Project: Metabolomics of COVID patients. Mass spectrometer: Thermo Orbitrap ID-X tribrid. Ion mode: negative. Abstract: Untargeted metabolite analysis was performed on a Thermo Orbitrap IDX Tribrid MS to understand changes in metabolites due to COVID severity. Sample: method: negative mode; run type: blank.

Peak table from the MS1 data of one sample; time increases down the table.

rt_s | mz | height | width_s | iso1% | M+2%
133 | 166.9206 | 3.2e4 | 27 | - | -
133 | 332.7887 | 2.6e4 | 20 | - | -
133 | 221.8979 | 1.8e4 | 24 | - | -
133 | 183.8304 | 1.5e4 | 24 | - | -
133 | 112.9834 | 5.6e5 | 4 | - | -
133 | 158.8432 | 2.1e4 | 18 | - | -
134 | 104.9517 | 4.9e4 | 30 | - | -
134 | 136.8916 | 2.4e4 | 28 | - | -
134 | 208.8325 | 1.6e4 | 23 | - | -
134 | 253.8136 | 1.5e4 | 25 | - | -
134 | 209.8292 | 2.5e5 | 24 | - | -
134 | 174.8833 | 4.3e4 | 25 | - | -
134 | 241.7880 | 4.1e4 | 17 | - | -
134 | 188.9034 | 1.5e4 | 27 | - | -
134 | 236.8523 | 1.5e4 | 20 | - | -
135 | 227.8893 | 1.3e5 | 43 | - | -
135 | 157.8595 | 3.0e4 | 26 | - | -
135 | 207.8277 | 2.2e4 | 30 | - | -
135 | 201.7976 | 3.0e5 | 15 | 2 | 7
135 | 135.8990 | 8.5e4 | 44 | - | -
135 | 251.8165 | 4.5e4 | 26 | - | -
135 | 196.8070 | 4.1e4 | 14 | - | -
135 | 179.8379 | 2.7e4 | 23 | - | -
135 | 154.8951 | 2.5e4 | 16 | - | -
135 | 334.7857 | 1.9e4 | 17 | - | -
135 | 265.8839 | 1.3e4 | 25 | - | -
136 | 193.8113 | 1.3e5 | 14 | - | -
136 | 92.9261 | 8.5e4 | 10 | - | -
136 | 94.9231 | 5.4e4 | 9 | - | -
136 | 122.8915 | 4.2e4 | 27 | - | -
136 | 259.8103 | 3.1e4 | 26 | - | -
136 | 99.9253 | 1.8e4 | 3 | - | -
136 | 206.8355 | 1.7e4 | 21 | - | -
136 | 164.8358 | 1.4e4 | 10 | - | -
136 | 160.8386 | 4.5e5 | 18 | - | -
136 | 225.8923 | 4.1e5 | 45 | 3 | -
136 | 127.8675 | 3.0e5 | 17 | - | -
136 | 257.8134 | 9.8e4 | 27 | - | -
136 | 164.9236 | 9.5e4 | 28 | - | -
136 | 265.8450 | 4.4e4 | 33 | - | -
